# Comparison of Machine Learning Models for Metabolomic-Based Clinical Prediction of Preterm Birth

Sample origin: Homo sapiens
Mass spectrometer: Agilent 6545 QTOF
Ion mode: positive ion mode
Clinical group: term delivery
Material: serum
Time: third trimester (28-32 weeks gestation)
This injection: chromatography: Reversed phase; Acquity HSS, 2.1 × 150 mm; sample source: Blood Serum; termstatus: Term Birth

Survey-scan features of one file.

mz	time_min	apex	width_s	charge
120.014	1.21	1.2e3	8	-
239.018	1.21	6.5e2	7	-
188.000	1.22	2.1e3	7	-
286.044	1.22	1.6e3	6	-
136.048	1.22	1.9e3	3	-
89.507	1.23	1.4e3	4	-
137.019	1.23	1.0e3	5	-
192.979	1.23	4.6e3	5	-
113.963	1.23	4.5e3	7	-
66.004	1.23	2.6e3	7	-
158.047	1.23	2.2e3	6	-
193.997	1.23	1.6e3	7	-
132.987	1.23	1.2e3	3	-
191.971	1.23	9.1e2	4	-
132.003	1.23	9.1e2	3	-
145.047	1.23	6.9e2	5	-
158.963	1.24	9.9e2	4	-
147.030	1.24	8.3e2	9	-
128.951	1.24	6.3e2	4	-
154.084	1.24	3.9e3	4	-
156.063	1.25	3.3e3	8	-
313.079	1.25	3.1e3	2	-
196.042	1.25	1.9e3	6	-
111.020	1.25	9.2e2	10	-
333.045	1.25	8.3e2	8	-
173.079	1.25	3.9e3	1	-
126.054	1.25	2.8e3	5	-
247.078	1.25	2.4e3	7	1
140.031	1.25	1.8e3	5	-
391.075	1.25	1.2e3	5	-
149.046	1.25	1.2e3	4	-
270.107	1.25	1.0e3	9	-
126.026	1.25	6.7e2	7	-
173.042	1.26	3.7e3	4	-
302.120	1.26	3.4e3	3	-
186.112	1.26	2.8e3	3	-
299.028	1.26	2.5e3	4	-
240.083	1.26	1.9e3	4	-
263.108	1.26	1.4e3	4	-
147.075	1.26	1.4e3	5	-
208.068	1.26	1.4e3	3	-
167.089	1.26	1.1e3	4	-
324.127	1.26	8.4e2	4	-
278.158	1.26	7.9e2	4	-
108.043	1.26	7.8e2	3	-
303.030	1.26	7.7e2	5	-
307.098	1.26	6.5e2	3	-
160.132	1.27	4.1e3	3	1
230.063	1.27	3.7e3	3	-
148.096	1.27	3.6e3	4	-
318.078	1.27	3.4e3	3	-
186.148	1.27	2.8e3	3	-
144.101	1.27	2.6e3	4	-
204.063	1.27	2.5e3	3	-
104.052	1.27	2.5e3	3	-
219.098	1.27	2.4e3	2	-
102.127	1.27	2.1e3	3	-
231.046	1.27	2.0e3	3	-
204.123	1.27	1.8e3	4	-
146.117	1.27	1.7e3	4	-
152.031	1.27	1.6e3	4	-
284.169	1.27	1.6e3	2	-
102.055	1.27	1.6e3	4	-
267.057	1.27	1.6e3	3	-
187.107	1.27	1.5e3	3	-
224.089	1.27	1.5e3	3	-
114.054	1.27	1.5e3	3	-
293.169	1.27	1.4e3	3	-
146.091	1.27	1.4e3	3	-
381.135	1.27	1.3e3	3	-
176.127	1.27	1.2e3	3	-
174.078	1.27	1.2e3	4	-
160.097	1.27	1.2e3	4	-
259.128	1.27	1.1e3	3	-
184.107	1.27	1.1e3	3	-
206.102	1.27	1.1e3	3	-
157.097	1.27	1.0e3	3	-
110.070	1.27	9.6e2	4	-
315.000	1.27	9.4e2	4	-
249.094	1.27	9.3e2	5	-
290.085	1.27	8.5e2	4	-
190.052	1.27	8.2e2	3	-
246.137	1.27	8.2e2	4	-
194.618	1.27	8.1e2	3	-
197.089	1.27	7.5e2	4	-
228.047	1.27	7.4e2	6	-
56.049	1.27	7.1e2	4	-
337.062	1.27	7.1e2	2	-
103.054	1.27	7.1e2	3	-
143.117	1.27	6.5e2	3	-
325.158	1.27	6.4e2	2	-
348.164	1.27	6.3e2	2	-
95.049	1.27	5.0e3	3	-
208.153	1.27	4.9e3	3	1
344.132	1.27	4.4e3	3	1
166.085	1.27	4.3e3	3	-
176.091	1.27	3.4e3	3	-
172.096	1.27	3.3e3	3	-
153.040	1.27	3.2e3	3	-
153.064	1.27	3.1e3	5	-
124.075	1.27	3.1e3	4	-
174.150	1.27	2.6e3	4	-
241.154	1.27	2.5e3	6	1
305.082	1.27	2.4e3	3	-
244.125	1.27	2.3e3	3	-
128.070	1.27	2.1e3	3	-
152.069	1.27	2.1e3	4	-
242.100	1.27	2.0e3	4	-
156.101	1.27	2.0e3	4	-
234.097	1.27	1.9e3	3	-
216.122	1.27	1.8e3	3	-
214.107	1.27	1.7e3	4	-
318.117	1.27	1.7e3	2	-
206.138	1.27	1.5e3	4	-
146.081	1.27	1.5e3	3	-
246.098	1.27	1.5e3	4	-
191.019	1.27	1.4e3	3	-
228.122	1.27	1.4e3	3	-
212.089	1.27	1.4e3	10	-
312.110	1.27	1.4e3	3	-
337.145	1.27	1.4e3	5	-
386.200	1.27	1.3e3	2	-
299.195	1.27	1.3e3	3	-
328.221	1.27	1.3e3	3	-
116.106	1.27	1.2e3	4	-
308.132	1.27	1.2e3	4	-
227.138	1.27	1.2e3	3	-
203.138	1.27	1.2e3	3	-
171.112	1.27	1.1e3	4	-
230.111	1.27	1.1e3	3	-
210.111	1.27	1.1e3	5	-
170.117	1.27	1.1e3	4	-
201.122	1.27	1.1e3	3	-
250.127	1.27	1.1e3	3	-
203.104	1.27	1.1e3	3	-
450.194	1.27	1.1e3	2	-
227.103	1.27	1.1e3	3	-
244.042	1.27	1.1e3	3	-
191.138	1.27	1.0e3	4	-
196.095	1.27	9.8e2	5	-
357.164	1.27	9.5e2	2	-
171.148	1.27	9.0e2	3	-
190.143	1.27	8.4e2	3	-
287.649	1.27	8.3e2	4	-
125.071	1.27	8.2e2	5	-
200.125	1.27	8.1e2	4	-
234.132	1.27	7.8e2	4	-
102.091	1.27	7.7e2	4	-
128.106	1.27	7.7e2	4	-
177.100	1.27	7.6e2	3	-
162.076	1.27	7.4e2	4	-
293.241	1.27	7.2e2	3	-
160.060	1.27	7.1e2	4	-
282.094	1.27	6.9e2	4	-
251.042	1.27	6.6e2	4	-
139.050	1.27	6.5e2	4	-
310.146	1.27	6.4e2	3	-
389.154	1.27	6.4e2	2	-
104.070	1.27	6.4e2	7	-
260.111	1.28	4.9e3	3	-
215.175	1.28	4.5e3	3	1
311.195	1.28	4.1e3	4	1
232.117	1.28	3.5e3	4	-
226.106	1.28	3.2e3	3	-
110.059	1.28	3.0e3	4	-
198.112	1.28	2.9e3	3	-
138.090	1.28	1.9e3	4	-
273.093	1.28	1.7e3	8	1
160.106	1.28	1.6e3	3	-
84.044	1.28	1.4e3	3	-
326.122	1.28	1.2e3	3	-
172.132	1.28	1.2e3	3	-
170.079	1.28	1.2e3	5	-
222.132	1.28	1.1e3	3	-
132.065	1.28	1.1e3	3	-
292.137	1.28	9.7e2	3	-
275.072	1.28	9.5e2	6	-
260.158	1.28	8.9e2	3	-
260.043	1.28	8.8e2	5	-
219.017	1.28	8.5e2	6	-
388.228	1.28	7.9e2	3	-
245.150	1.28	7.8e2	3	-
297.179	1.28	7.6e2	3	-
248.112	1.28	7.5e2	3	-
282.118	1.28	7.5e2	5	-
94.040	1.28	7.2e2	3	-
269.159	1.28	7.1e2	3	-
155.082	1.28	6.8e2	4	-
172.040	1.28	2.9e3	5	-
209.089	1.28	2.1e3	6	-
184.057	1.28	2.1e3	9	-
159.156	1.28	1.2e3	3	-
199.076	1.28	1.2e3	5	-
230.138	1.28	1.1e3	4	-
277.088	1.28	1.1e3	4	-
326.242	1.28	1.0e3	3	-
254.099	1.28	7.7e2	7	-
212.127	1.28	7.1e2	4	-
233.981	1.28	6.8e2	4	-
233.099	1.29	2.3e3	7	-
